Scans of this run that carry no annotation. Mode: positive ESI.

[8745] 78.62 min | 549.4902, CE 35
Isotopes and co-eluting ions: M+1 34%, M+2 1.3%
productMz = [532.4250, 531.6255, 531.0150, 525.9078, 525.0624, 513.6169, 490.3884, 471.2148, 435.2134, 379.3044, 342.3207, 337.2216, 313.2247, 312.1282, 309.3809, 257.0104, 249.1701, 181.9663];
I = [11, 18, 100, 12, 9, 8, 11, 10, 8, 18, 13, 8, 21, 8, 18, 9, 14, 11];

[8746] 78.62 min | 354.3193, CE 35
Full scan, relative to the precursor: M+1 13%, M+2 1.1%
productMz = [337.2578, 336.3451, 331.1794, 313.2374, 295.2272];
I = [3, 11, 43, 100, 6];

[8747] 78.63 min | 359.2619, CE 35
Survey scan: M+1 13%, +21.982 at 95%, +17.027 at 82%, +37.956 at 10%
productMz = [341.3273, 323.2764, 315.3517, 313.2477, 265.0912, 259.3240, 251.3062, 247.2031, 216.1219];
I = [100, 7, 4, 4, 4, 3, 22, 6, 2];

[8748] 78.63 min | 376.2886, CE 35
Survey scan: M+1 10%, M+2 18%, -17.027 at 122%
productMz = [368.3882, 364.4514, 362.1160, 359.0828, 358.0569, 355.6850, 345.1379, 341.2814, 338.8551, 335.0581, 334.1070, 327.2540, 319.3325, 291.0755, 277.0199, 267.2562, 186.9844, 139.1151];
I = [14, 22, 14, 50, 100, 22, 25, 50, 31, 29, 13, 57, 15, 19, 15, 22, 12, 13];

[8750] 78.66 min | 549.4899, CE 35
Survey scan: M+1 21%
productMz = [540.6352, 533.6117, 532.2708, 531.4079, 528.3943, 503.4209, 499.6783, 481.2050, 449.2078, 371.0890, 367.3000, 330.0358, 316.1278, 311.2637, 310.2179, 267.9379, 238.8153, 236.9907];
I = [54, 25, 28, 100, 51, 8, 17, 9, 8, 12, 16, 9, 9, 25, 11, 12, 19, 23];

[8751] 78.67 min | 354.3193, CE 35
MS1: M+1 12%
productMz = [336.3177, 331.0176, 326.3640, 313.2921, 295.3703];
I = [11, 57, 25, 100, 5];

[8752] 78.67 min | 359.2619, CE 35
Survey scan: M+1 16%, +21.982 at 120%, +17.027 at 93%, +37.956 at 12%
productMz = [341.3862, 323.2532, 317.9623, 313.1886, 303.2098, 282.9007, 269.1923, 265.2378, 251.2638, 229.2354, 180.0408];
I = [100, 5, 3, 8, 2, 2, 3, 10, 14, 3, 2];

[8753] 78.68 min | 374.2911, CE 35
productMz = [367.1550, 364.1000, 359.0048, 357.8621, 355.0358, 353.4245, 341.2383, 334.8148, 333.3949, 327.3741, 318.9336, 299.3558, 253.0701, 250.9323, 249.2575, 221.0867, 193.0827, 155.1273];
I = [14, 43, 53, 25, 23, 12, 100, 52, 23, 54, 15, 19, 10, 17, 12, 18, 13, 25];

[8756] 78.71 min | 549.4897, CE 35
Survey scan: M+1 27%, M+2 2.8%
productMz = [531.6727, 531.0384, 521.6901, 521.0378, 502.9717, 489.3482, 468.9316, 465.3074, 409.3657, 376.2580, 361.6604, 313.3214, 309.2920, 286.9651, 271.0057, 239.1587, 198.8689, 196.7840];
I = [39, 100, 11, 10, 9, 27, 11, 21, 11, 15, 11, 48, 24, 24, 10, 16, 9, 11];

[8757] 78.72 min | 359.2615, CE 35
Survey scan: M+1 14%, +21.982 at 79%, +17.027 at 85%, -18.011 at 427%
productMz = [341.2963, 337.8966, 328.2770, 323.2561, 314.7304, 313.3651, 298.1643, 287.1017, 265.1746, 259.1724, 251.2956, 247.1750, 135.1603];
I = [100, 4, 4, 4, 8, 6, 4, 3, 8, 2, 31, 4, 2];

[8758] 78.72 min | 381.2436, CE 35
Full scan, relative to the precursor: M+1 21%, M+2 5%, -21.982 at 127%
productMz = [363.3045, 339.9076, 331.2955, 323.3439, 321.2039, 255.1183, 232.9121];
I = [100, 3, 2, 2, 2, 2, 2];

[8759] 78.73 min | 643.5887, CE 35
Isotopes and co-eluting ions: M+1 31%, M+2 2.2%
productMz = [636.4866, 627.3121, 626.2496, 608.3599, 603.2108, 589.5776, 571.5406, 567.2281, 542.3149, 521.9587, 502.1614, 500.1110, 451.3215, 403.8758, 331.3330];
I = [50, 77, 100, 22, 19, 25, 31, 22, 49, 22, 25, 23, 25, 19, 19];

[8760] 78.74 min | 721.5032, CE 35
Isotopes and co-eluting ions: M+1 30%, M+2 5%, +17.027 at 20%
productMz = [703.6943, 702.8383, 699.0008, 693.4337, 684.9395, 623.5384, 561.4218, 499.7817, 444.3737, 440.5245, 418.1140];
I = [100, 29, 18, 35, 44, 27, 25, 27, 25, 33, 22];

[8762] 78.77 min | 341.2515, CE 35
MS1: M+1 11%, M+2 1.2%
productMz = [323.2771, 305.2689, 247.2194, 149.0509, 135.0728, 121.0490, 109.0020];
I = [100, 2, 5, 2, 4, 2, 2];

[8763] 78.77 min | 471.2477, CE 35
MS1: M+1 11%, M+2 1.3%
productMz = [461.8669, 456.1402, 453.3808, 452.5112, 447.9144, 447.2797, 444.1538, 437.7574, 430.2582, 429.6535, 426.1007, 425.0974, 384.2778, 299.9793, 217.9464, 213.1274, 195.0546, 176.9959];
I = [3, 6, 14, 5, 11, 22, 3, 4, 100, 18, 5, 7, 6, 4, 66, 3, 4, 16];

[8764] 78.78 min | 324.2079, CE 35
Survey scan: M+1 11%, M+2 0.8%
productMz = [268.1259, 212.0860];
I = [100, 3];

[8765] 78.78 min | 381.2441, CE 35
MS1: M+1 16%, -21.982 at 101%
productMz = [363.3381, 340.0107, 254.9215];
I = [100, 7, 2];

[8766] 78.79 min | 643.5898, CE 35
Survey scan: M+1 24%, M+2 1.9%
productMz = [634.8968, 627.4023, 626.6335, 612.5546, 598.5453, 559.7160, 475.2748, 453.3468, 446.6795, 442.3714, 426.1661];
I = [51, 100, 49, 22, 25, 30, 27, 23, 27, 47, 32];

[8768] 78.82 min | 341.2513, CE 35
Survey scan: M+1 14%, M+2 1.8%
productMz = [323.2861, 305.3425, 247.2148, 203.1492, 135.0863, 121.0336];
I = [100, 3, 5, 2, 4, 4];

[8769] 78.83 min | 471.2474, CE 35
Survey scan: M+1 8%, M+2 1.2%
productMz = [453.3507, 447.8003, 441.6624, 430.0972, 428.0189, 425.2030, 421.1333, 415.3293, 390.7505, 384.1241, 321.2910, 314.2551, 280.2324, 253.0773, 236.0544, 219.9874, 217.9627, 176.9161];
I = [12, 28, 3, 100, 2, 3, 2, 2, 2, 6, 2, 5, 3, 2, 2, 5, 61, 4];

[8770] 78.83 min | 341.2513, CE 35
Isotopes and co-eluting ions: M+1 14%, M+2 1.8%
productMz = [325.2999, 314.3761, 307.3578];
I = [100, 6, 3];

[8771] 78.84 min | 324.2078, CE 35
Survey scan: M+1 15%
productMz = [268.1804, 212.1617];
I = [100, 3];

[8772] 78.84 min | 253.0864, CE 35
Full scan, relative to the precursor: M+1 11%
productMz = [240.7480, 238.1223, 235.1826, 225.2094, 217.2108, 211.2157, 208.9722, 197.0759, 195.1410, 193.1027, 189.0759, 168.1855, 165.1527, 151.0412, 141.0076, 129.0160, 122.9979, 108.9860];
I = [4, 9, 46, 24, 9, 5, 6, 9, 8, 3, 6, 3, 7, 100, 3, 6, 6, 3];

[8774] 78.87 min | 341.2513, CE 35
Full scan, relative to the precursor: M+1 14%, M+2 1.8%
productMz = [323.2885, 305.3036, 247.2201, 245.2808, 160.9836, 135.0730, 120.9396];
I = [100, 2, 6, 2, 2, 4, 4];

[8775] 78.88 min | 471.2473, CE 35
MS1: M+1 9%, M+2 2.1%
productMz = [458.8795, 454.3756, 453.3733, 452.4305, 448.7797, 442.9179, 430.1618, 425.7896, 414.2769, 403.4213, 397.1019, 384.2595, 217.8875, 176.9009];
I = [2, 3, 10, 3, 2, 2, 100, 3, 2, 2, 3, 4, 52, 15];

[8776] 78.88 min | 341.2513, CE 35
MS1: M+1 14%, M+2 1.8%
productMz = [325.3082, 324.3326, 307.3384];
I = [100, 11, 3];

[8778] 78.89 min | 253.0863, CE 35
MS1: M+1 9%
productMz = [253.0846, 238.0638, 235.1368, 231.9258, 225.0841, 217.1719, 212.0022, 211.0977, 207.1517, 196.7848, 195.0511, 176.9473, 175.0868, 168.9931, 151.0227, 133.0919, 128.9110, 122.8549];
I = [35, 11, 41, 9, 15, 15, 4, 3, 6, 3, 8, 7, 4, 4, 100, 3, 11, 4];

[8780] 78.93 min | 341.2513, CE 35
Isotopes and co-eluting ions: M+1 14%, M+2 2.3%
productMz = [325.2872, 307.2607];
I = [100, 3];

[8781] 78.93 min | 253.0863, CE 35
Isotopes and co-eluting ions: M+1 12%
productMz = [239.2527, 238.0830, 236.2371, 235.2445, 225.2371, 217.1729, 207.1466, 197.0815, 195.0752, 193.1951, 178.9061, 177.1052, 175.0554, 162.8889, 151.0371, 134.9203, 110.9220, 95.0771];
I = [5, 14, 4, 48, 20, 15, 5, 8, 9, 5, 4, 4, 7, 3, 100, 3, 4, 6];

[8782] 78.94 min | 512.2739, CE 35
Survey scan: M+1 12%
productMz = [494.3856, 493.3760, 484.7983, 471.3972, 466.3198, 431.4987, 411.0251, 407.4130, 385.3254, 377.1219, 371.1270, 366.8911, 343.2664, 294.2588, 205.0683];
I = [100, 26, 10, 26, 42, 10, 12, 17, 11, 29, 10, 11, 18, 12, 12];

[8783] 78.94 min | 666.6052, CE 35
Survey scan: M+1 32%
productMz = [648.2889, 646.7326, 634.7270, 630.7851, 549.3950, 514.1485, 312.1468, 262.8549];
I = [100, 56, 77, 59, 45, 45, 39, 70];

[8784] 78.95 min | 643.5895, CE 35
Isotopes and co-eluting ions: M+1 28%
productMz = [629.7491, 627.3426, 626.0981, 623.5543, 617.2274, 613.4124, 598.4483, 595.2151, 584.8208, 581.1081, 563.6212, 562.5649, 555.5096, 546.8078, 499.5287, 430.0538, 407.2343, 319.2950];
I = [37, 100, 74, 69, 48, 44, 41, 44, 37, 44, 62, 30, 34, 41, 65, 44, 34, 51];

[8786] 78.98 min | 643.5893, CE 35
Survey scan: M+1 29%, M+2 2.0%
productMz = [635.4465, 627.6753, 625.4467, 616.4541, 615.3610, 597.5968, 596.9841, 589.3818, 574.3467, 567.6005, 554.9720, 513.2452, 505.5277, 503.4038, 452.0865, 326.3198];
I = [11, 15, 100, 31, 24, 10, 30, 32, 14, 17, 11, 15, 11, 27, 28, 24];

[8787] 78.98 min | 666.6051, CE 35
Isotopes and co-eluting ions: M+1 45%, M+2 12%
productMz = [658.2354, 657.5046, 649.6858, 648.9936, 645.3239, 641.5865, 639.3937, 634.4608, 630.7618, 624.5751, 615.6335, 606.6777, 595.1606, 571.2150, 565.9247, 525.5114, 474.3855, 308.1088];
I = [20, 22, 55, 100, 22, 22, 24, 24, 19, 26, 56, 64, 28, 33, 53, 35, 24, 26];

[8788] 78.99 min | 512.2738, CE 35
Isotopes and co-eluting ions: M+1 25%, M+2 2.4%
productMz = [503.5304, 495.3412, 494.3475, 490.5224, 481.1179, 480.5105, 477.2969, 476.2883, 468.0517, 457.0266, 450.1876, 422.2699, 227.1831, 185.0027];
I = [70, 100, 38, 49, 34, 34, 34, 45, 41, 84, 38, 31, 63, 91];

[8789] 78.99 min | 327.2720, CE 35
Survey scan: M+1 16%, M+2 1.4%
productMz = [311.2567, 310.2558, 309.2447, 300.2746, 297.2826, 282.2162, 228.2108, 214.1000, 213.2457, 199.0664, 185.1577, 169.1124, 141.0483, 129.9218, 128.9542, 117.0748, 96.9571];
I = [6, 100, 33, 4, 2, 9, 4, 4, 4, 3, 2, 3, 2, 2, 4, 2, 3];

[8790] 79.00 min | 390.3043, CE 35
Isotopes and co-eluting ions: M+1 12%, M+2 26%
productMz = [373.2954, 372.2784, 368.8185, 359.0819, 341.3195];
I = [6, 4, 3, 8, 100];

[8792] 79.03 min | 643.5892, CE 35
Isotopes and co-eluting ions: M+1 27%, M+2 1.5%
productMz = [625.4610, 607.1191, 586.2068, 583.4077, 561.0858, 503.5704, 459.7453, 445.2767, 355.3364, 348.0924];
I = [100, 19, 21, 33, 16, 18, 18, 32, 29, 26];

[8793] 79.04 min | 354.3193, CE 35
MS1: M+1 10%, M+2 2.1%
productMz = [337.3556, 336.3542, 331.1172, 313.1763, 295.3403];
I = [2, 15, 58, 100, 6];

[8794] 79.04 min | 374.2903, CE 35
productMz = [359.2451, 358.2169, 357.0163, 345.0298, 341.3451, 338.3045, 334.6944, 333.0778, 331.4096, 327.3568, 312.3763, 304.2605, 262.2778, 225.2099, 187.1437, 179.0060, 123.1432];
I = [100, 47, 11, 57, 56, 22, 96, 22, 14, 43, 13, 24, 19, 14, 14, 20, 13];

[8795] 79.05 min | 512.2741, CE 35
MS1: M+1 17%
productMz = [494.6918, 493.7018, 488.9066, 476.7348, 469.5546, 466.4100, 422.0321, 411.3802, 336.1218, 235.2271, 217.1797, 189.0830];
I = [42, 37, 100, 32, 29, 46, 39, 47, 53, 31, 84, 29];

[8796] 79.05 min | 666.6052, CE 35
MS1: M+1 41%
productMz = [651.3285, 649.7056, 648.9341, 603.8149, 530.9932, 524.8152, 520.4977, 519.2053, 498.1909, 494.2806, 492.3881, 383.2459, 361.3868, 321.9813, 313.2307, 265.7111];
I = [61, 90, 66, 58, 37, 52, 66, 100, 47, 66, 57, 42, 47, 86, 52, 52];

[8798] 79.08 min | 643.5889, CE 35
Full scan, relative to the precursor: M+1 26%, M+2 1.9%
productMz = [626.2692, 625.4318, 620.0666, 602.3000, 598.9506, 596.9973, 584.8928, 583.7816, 558.5292, 555.3387, 429.8317, 407.1212];
I = [100, 73, 35, 13, 18, 34, 36, 18, 16, 18, 20, 20];

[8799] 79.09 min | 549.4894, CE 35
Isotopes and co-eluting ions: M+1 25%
productMz = [531.3027, 513.1011, 505.4254, 498.7895, 494.3344, 447.4009, 394.2323, 313.2150, 292.3524, 239.1446, 237.2034, 233.1798, 211.2470, 193.1245];
I = [86, 14, 26, 18, 30, 18, 43, 74, 36, 100, 94, 16, 26, 20];

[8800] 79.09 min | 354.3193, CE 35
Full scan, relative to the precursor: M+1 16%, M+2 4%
productMz = [337.1183, 336.2387, 331.0776, 313.2146, 295.2669];
I = [3, 14, 50, 100, 6];

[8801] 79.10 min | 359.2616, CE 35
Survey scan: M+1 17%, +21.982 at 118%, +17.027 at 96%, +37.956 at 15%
productMz = [341.3143, 331.1252, 323.1056, 313.1293, 258.3014, 251.2724, 105.9597];
I = [100, 2, 3, 2, 2, 13, 4];

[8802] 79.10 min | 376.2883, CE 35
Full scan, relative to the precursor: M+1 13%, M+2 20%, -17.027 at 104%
productMz = [367.7740, 359.0319, 358.2466, 353.2388, 341.1648, 340.2604, 336.0235, 335.0356, 332.0970, 330.1588, 326.9142, 299.1365, 272.1175, 259.2265, 182.9396, 181.0692, 151.1045];
I = [15, 58, 100, 12, 69, 14, 14, 8, 10, 18, 29, 10, 11, 11, 7, 8, 8];

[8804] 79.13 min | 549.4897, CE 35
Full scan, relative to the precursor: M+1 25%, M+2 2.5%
productMz = [532.0062, 531.2130, 527.5491, 510.3248, 507.9547, 500.4548, 473.8835, 467.1276, 460.2745, 449.1889, 408.4301, 330.3990, 312.1075, 310.2048, 309.3703, 282.3510, 275.2139, 238.9323];
I = [24, 100, 10, 15, 14, 10, 11, 20, 9, 10, 12, 13, 13, 23, 58, 10, 9, 40];

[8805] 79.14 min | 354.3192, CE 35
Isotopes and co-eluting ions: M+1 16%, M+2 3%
productMz = [336.3408, 330.9760, 313.2968, 295.2277];
I = [16, 54, 100, 7];

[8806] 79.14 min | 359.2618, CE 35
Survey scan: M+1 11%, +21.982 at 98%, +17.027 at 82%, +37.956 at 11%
productMz = [351.0538, 327.8001, 321.3541, 303.1974, 293.7538, 280.9399, 265.2213, 231.2436, 225.2763, 217.2639, 172.9533, 149.1573, 140.0673, 106.9091, 105.9468, 102.0295];
I = [9, 10, 12, 12, 7, 11, 100, 7, 8, 9, 11, 10, 12, 7, 48, 32];

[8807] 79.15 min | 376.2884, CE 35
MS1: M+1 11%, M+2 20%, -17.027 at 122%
productMz = [359.2420, 358.2491, 341.3007, 334.1623, 330.0644, 327.2463, 321.2921, 316.3889, 313.0180, 291.1520, 287.2250, 272.0023, 260.2929, 238.8893, 220.9904, 209.1245, 190.0730, 153.1646];
I = [25, 100, 18, 20, 11, 11, 9, 9, 36, 9, 9, 27, 9, 17, 8, 11, 10, 11];

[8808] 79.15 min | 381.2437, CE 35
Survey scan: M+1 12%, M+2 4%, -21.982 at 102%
productMz = [363.3266, 335.3663, 222.8553];
I = [100, 2, 2];

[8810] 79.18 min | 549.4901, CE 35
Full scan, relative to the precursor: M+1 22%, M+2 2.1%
productMz = [540.6126, 532.5015, 531.0402, 513.3398, 503.3986, 498.6689, 473.4390, 443.8512, 420.3621, 397.3817, 395.4423, 370.6856, 360.3872, 335.2527, 310.7035, 269.9410, 266.8167, 239.1543];
I = [18, 18, 100, 36, 32, 12, 17, 12, 26, 12, 14, 12, 21, 15, 18, 17, 12, 46];

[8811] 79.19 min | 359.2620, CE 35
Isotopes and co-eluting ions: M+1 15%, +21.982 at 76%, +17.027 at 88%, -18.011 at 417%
productMz = [349.7372, 337.1561, 328.4054, 327.3989, 323.1607, 315.3026, 313.1411, 301.2733, 285.0060, 274.3011, 251.2722, 244.2135, 187.1705, 149.0290, 106.0162];
I = [8, 6, 7, 32, 10, 41, 6, 10, 9, 5, 100, 6, 9, 6, 89];

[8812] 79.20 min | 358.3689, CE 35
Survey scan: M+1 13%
productMz = [349.2977, 334.9494, 329.3489, 322.2990, 316.9865, 312.1668, 309.1207, 284.1418, 283.3306, 280.0679, 279.2531, 275.0556, 250.1732, 230.2278, 193.9428, 157.0503, 105.9258, 101.9158];
I = [35, 35, 13, 13, 34, 13, 14, 13, 29, 31, 11, 17, 12, 14, 13, 16, 100, 77];

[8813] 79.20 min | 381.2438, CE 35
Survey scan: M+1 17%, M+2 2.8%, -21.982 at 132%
productMz = [363.3621, 341.3371, 340.1886, 323.1579, 321.0276, 287.9827, 123.0123];
I = [100, 2, 3, 4, 3, 2, 3];

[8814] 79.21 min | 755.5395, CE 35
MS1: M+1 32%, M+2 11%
productMz = [750.4269, 736.8506, 726.9625, 723.0804, 721.4897, 718.9598, 718.0330, 710.2001, 709.3120, 678.2770, 657.3970, 642.5706, 567.7538, 425.2233, 341.1955];
I = [31, 100, 34, 44, 38, 50, 44, 34, 28, 34, 34, 41, 63, 37, 40];

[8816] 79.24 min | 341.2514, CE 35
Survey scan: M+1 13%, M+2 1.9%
productMz = [323.2507, 247.3055, 245.2642, 160.9529, 149.0827, 147.0170, 135.0827, 121.0395];
I = [100, 5, 2, 2, 3, 2, 4, 3];

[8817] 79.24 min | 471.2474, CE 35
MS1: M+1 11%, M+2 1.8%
productMz = [453.8111, 446.7372, 430.0876, 424.9717, 421.1742, 397.4318, 393.0918, 384.3105, 371.3340, 351.3421, 347.2692, 304.2254, 239.0304, 217.9635, 181.1993, 176.9823];
I = [4, 10, 100, 3, 3, 5, 2, 6, 2, 3, 3, 2, 3, 57, 2, 8];

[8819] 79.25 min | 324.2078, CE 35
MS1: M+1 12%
productMz = [268.1643, 212.1240];
I = [100, 3];

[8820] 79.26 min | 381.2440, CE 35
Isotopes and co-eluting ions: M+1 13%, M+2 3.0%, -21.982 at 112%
productMz = [371.6994, 363.3360, 340.2284, 208.8165];
I = [2, 100, 3, 3];

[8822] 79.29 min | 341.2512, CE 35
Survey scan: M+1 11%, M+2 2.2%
productMz = [323.2490, 305.1550, 161.0747, 149.1590, 135.0931, 121.0172];
I = [100, 2, 2, 2, 4, 3];

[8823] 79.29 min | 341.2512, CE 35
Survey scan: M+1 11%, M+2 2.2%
productMz = [325.3102, 314.3278, 307.3468];
I = [100, 4, 3];

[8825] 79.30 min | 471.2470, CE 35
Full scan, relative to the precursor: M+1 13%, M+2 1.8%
productMz = [454.4651, 453.2688, 447.7964, 441.5140, 439.8838, 430.2221, 415.5120, 411.1400, 384.3431, 303.7098, 261.9257, 217.9524, 194.9656, 176.8731];
I = [3, 6, 28, 3, 3, 100, 3, 2, 4, 2, 2, 53, 4, 8];

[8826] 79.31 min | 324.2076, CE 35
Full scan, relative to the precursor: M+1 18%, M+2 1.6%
productMz = [268.0988, 212.0690];
I = [100, 4];

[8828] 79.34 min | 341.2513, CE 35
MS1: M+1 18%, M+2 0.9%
productMz = [323.2618, 305.3775, 217.1559, 161.0180, 147.0072, 135.0975, 121.0230, 109.0155];
I = [100, 3, 2, 2, 3, 4, 3, 2];

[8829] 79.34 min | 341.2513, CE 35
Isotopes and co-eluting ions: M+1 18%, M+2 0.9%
productMz = [325.2656, 324.2558, 314.3805, 307.3101];
I = [100, 11, 5, 3];

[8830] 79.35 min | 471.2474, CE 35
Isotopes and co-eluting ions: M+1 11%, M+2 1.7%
productMz = [462.5564, 453.2837, 447.7267, 430.0596, 425.2990, 384.1999, 379.1485, 326.9580, 314.2728, 308.3661, 261.1826, 233.7834, 217.9692, 194.8894, 176.8881];
I = [3, 11, 24, 100, 5, 4, 3, 2, 2, 3, 3, 3, 33, 4, 8];

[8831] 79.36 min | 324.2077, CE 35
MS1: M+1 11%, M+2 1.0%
productMz = [268.1382, 212.0190];
I = [100, 4];

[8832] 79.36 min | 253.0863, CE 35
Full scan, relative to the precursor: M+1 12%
productMz = [240.9091, 238.1581, 234.7417, 225.1392, 224.0748, 217.1525, 211.9153, 211.1584, 197.1508, 195.2213, 177.1719, 169.0178, 152.1571, 150.9492, 137.0608, 135.0929, 128.9815, 123.0081];
I = [3, 8, 21, 25, 4, 6, 3, 12, 7, 7, 3, 5, 4, 100, 5, 4, 11, 5];

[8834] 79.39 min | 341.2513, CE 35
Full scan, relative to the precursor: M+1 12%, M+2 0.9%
productMz = [325.2996, 307.3128];
I = [100, 4];

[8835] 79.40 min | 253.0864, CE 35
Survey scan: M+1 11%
productMz = [239.1036, 238.0562, 235.2867, 225.1905, 217.1329, 212.1498, 211.2509, 209.0488, 197.1440, 193.2277, 168.9173, 152.0292, 151.0513, 147.0683, 141.0655, 128.9589, 103.0542, 94.9480];
I = [5, 15, 25, 16, 7, 5, 8, 6, 12, 5, 6, 6, 100, 5, 4, 17, 4, 5];

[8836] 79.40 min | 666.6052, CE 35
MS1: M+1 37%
productMz = [652.8113, 649.3492, 648.4721, 631.7913, 628.2974, 619.9625, 599.7011, 592.2980, 577.3765, 569.3862, 553.3471, 525.7097, 444.9394, 399.2226, 351.3196, 313.3115];
I = [18, 14, 100, 10, 21, 25, 31, 17, 9, 22, 13, 22, 12, 17, 15, 19];

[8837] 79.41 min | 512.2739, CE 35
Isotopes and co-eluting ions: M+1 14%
productMz = [507.8965, 504.2250, 495.3870, 494.5471, 488.8854, 469.5467, 467.8642, 452.6874, 431.0222, 429.0088, 372.3925, 342.1075, 326.3057, 285.8917, 282.1584, 275.2620, 234.2242, 175.1364];
I = [25, 61, 24, 100, 30, 55, 63, 40, 39, 61, 25, 70, 30, 49, 55, 55, 21, 21];

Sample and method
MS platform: LTQ-FT (Thermo Fisher Scientific)
Run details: a blank or control run
Data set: LC-MS analysis of parsley
